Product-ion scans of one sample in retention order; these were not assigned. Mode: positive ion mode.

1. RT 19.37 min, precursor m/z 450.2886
Ion m/z;rel_int
107.0773;26
117.0707;24
119.0583;25
301.1659;26
334.1470;34
349.1620;32
363.3010;126
377.1881;122
378.1822;54
381.3178;44
392.2073;37
399.3176;108
406.2279;274
407.2340;95
413.2935;40
417.3274;45
420.2419;27
421.2458;32
431.2991;36
434.2733;26
448.2968;72
450.2869;1000

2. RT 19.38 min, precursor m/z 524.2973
Ion m/z;rel_int
109.0727;22
110.0575;40
121.0966;24
146.0585;58
147.0629;23
261.1053;34
262.1154;26
289.1382;127
304.1469;107
305.1482;38
313.1508;32
319.1824;1000
320.1772;167
341.1707;30
351.1348;26
387.2620;43
397.7114;32
465.2617;29
467.1892;28
505.3369;28
521.3038;32
522.2723;83

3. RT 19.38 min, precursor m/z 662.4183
Ion m/z;rel_int
279.1320;179
280.1489;143
325.1767;96
331.1807;187
333.2016;174
335.1755;109
337.2339;1000
338.2243;128
347.1453;99
349.1938;265
351.2152;236
353.2570;92
355.1888;257
356.1901;89
367.2426;161
413.2282;121
437.1762;110
471.2859;150
491.2820;91
606.2881;92
607.3547;83
660.3453;288

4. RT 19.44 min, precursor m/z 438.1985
Ion m/z;rel_int
95.0899;302
105.0730;323
107.0781;323
127.0380;213
184.1049;210
279.2293;429
287.1699;210
347.2486;443
348.2733;313
354.2161;244
355.2596;808
357.2767;241
365.2883;1000
366.2877;285
383.2880;694
384.3910;213
385.2535;220
391.2560;251
401.2931;302
403.2469;399
419.2618;241
436.2895;887

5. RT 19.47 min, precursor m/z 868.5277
Ion m/z;rel_int
107.0821;31
119.0832;415
120.0856;85
133.0631;25
135.0782;48
136.0866;26
281.1294;41
355.2609;92
356.2644;30
398.2082;27
401.2632;50
415.2089;952
416.2113;1000
417.2170;319
418.2280;49
432.2385;402
433.2407;500
434.2434;188
435.2284;27
437.1960;241
454.3193;112
455.3109;70

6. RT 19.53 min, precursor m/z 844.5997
Ion m/z;rel_int
119.0802;31
270.2492;27
337.2538;63
355.2597;405
356.2671;422
357.2686;78
360.1236;47
373.2752;117
401.2667;106
402.2646;107
408.3131;35
409.3035;71
413.2610;91
415.2084;118
416.2210;31
437.1704;28
454.3137;1000
455.3167;829
456.3193;154
459.2706;290
486.3083;54
534.3555;35

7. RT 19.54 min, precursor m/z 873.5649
Ion m/z;rel_int
115.0756;134
140.1071;127
283.0674;141
314.1241;292
355.2562;443
356.2519;134
360.1365;1000
402.2662;151
413.2613;361
437.1773;309
438.1832;187
439.2061;141
443.2302;134
454.3078;278
462.2757;170
485.2766;146
486.3130;569
487.3175;213
544.2780;141
551.2983;139
565.2470;213
841.4559;146

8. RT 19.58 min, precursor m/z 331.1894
Ion m/z;rel_int
91.0520;202
93.0650;190
95.0815;291
97.0599;47
105.0690;249
107.0817;196
109.0995;473
111.0783;92
119.0866;105
121.0986;185
123.1151;85
125.0958;47
133.0959;66
139.1097;52
259.2037;70
277.2181;1000
278.2157;239
279.2243;72
294.2283;76
295.2268;792
296.2317;117
331.1871;206

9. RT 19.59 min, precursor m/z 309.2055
Ion m/z;rel_int
95.0758;297
96.0120;120
103.0500;188
105.0681;472
107.0767;404
109.0685;288
123.0367;146
127.0784;170
129.0645;144
135.1024;183
137.1034;146
155.1036;159
262.1994;131
263.1994;157
273.1825;482
275.2027;190
289.2244;127
291.2003;1000
292.1864;343
293.1438;177
293.2147;155
307.2078;249

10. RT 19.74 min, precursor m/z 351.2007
Ion m/z;rel_int
105.0662;59
106.0870;94
107.0828;61
257.1016;64
271.2942;78
278.1653;74
280.1976;114
290.2126;62
296.2365;73
299.1956;78
307.2477;66
310.2335;1000
311.2364;61
315.1855;60
317.2267;82
319.1978;113
321.0786;62
334.1899;92
345.2171;110
345.3984;66
349.1921;136
351.2043;348

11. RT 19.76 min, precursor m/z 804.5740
Ion m/z;rel_int
106.0852;254
107.0858;25
270.2369;26
288.2523;1000
289.2545;333
290.2468;45
307.1588;24
334.3352;22
335.2215;24
358.1881;30
360.2509;24
432.2124;22
489.2253;22
491.2690;24
495.1857;30
501.1964;22
517.3347;79
518.2553;72
519.2829;70
520.2380;47
525.2258;24
790.5458;34

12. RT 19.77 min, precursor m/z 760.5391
Ion m/z;rel_int
288.2516;40
310.2277;26
337.2348;61
413.2650;309
414.2648;79
415.2745;21
471.2996;42
473.2863;1000
474.2881;298
475.2849;67
476.2397;26

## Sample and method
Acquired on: micrOTOF-Q II
Preparation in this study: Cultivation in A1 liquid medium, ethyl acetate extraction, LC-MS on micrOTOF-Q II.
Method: micrOTOF-Q II
Extract: ethyl acetate
Run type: medium control
Medium: A1 liquid medium
Material: bacterial culture extract
Project: Marine Bacteria from Sao / Brazil
Accession: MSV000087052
